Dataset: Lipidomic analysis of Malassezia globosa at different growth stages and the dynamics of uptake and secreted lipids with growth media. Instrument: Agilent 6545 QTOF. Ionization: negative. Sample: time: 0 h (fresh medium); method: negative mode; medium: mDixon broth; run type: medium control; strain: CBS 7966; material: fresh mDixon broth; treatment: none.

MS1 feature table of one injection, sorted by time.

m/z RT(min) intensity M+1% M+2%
151.021 29.74 1.1e3 - -
174.828 29.74 1.1e3 - -
207.010 29.77 1.2e3 - -
182.988 29.78 1.6e3 - -
160.008 29.80 1.2e3 - -
202.019 29.82 1.1e3 - -
152.019 29.85 1.4e3 - -
264.966 29.85 1.3e3 - -
116.025 29.86 1.5e3 - -
182.920 29.86 1.0e3 - -
176.020 29.91 1.8e3 - -
203.017 29.91 1.1e3 - -
223.020 29.92 1.2e3 - -
149.005 30.00 1.1e3 - -
220.027 30.00 1.3e3 - -
107.025 30.04 1.8e3 - -
223.020 30.11 1.1e3 - -
153.016 30.15 2.1e3 - -
204.017 30.16 1.4e3 - -
146.962 30.17 1.4e3 - -
175.022 30.20 1.0e3 - -
134.877 30.21 1.1e3 - -
146.963 30.24 1.3e3 - -
969.005 30.27 1.4e3 - -
151.021 30.28 1.2e3 - -
161.004 30.28 1.2e3 - -
223.020 30.29 1.1e3 - -
109.041 30.31 1.5e3 - -
138.860 30.31 1.1e3 - -
207.009 30.34 1.2e3 - -
180.924 30.43 1.0e3 - -
146.961 30.48 1.2e3 - -
104.997 30.61 1.1e3 - -
174.956 30.62 1.2e3 - -
255.234 30.64 1.5e3 - -
203.017 30.75 1.7e3 - -
176.020 30.85 1.5e3 - -
222.024 30.90 1.3e3 - -
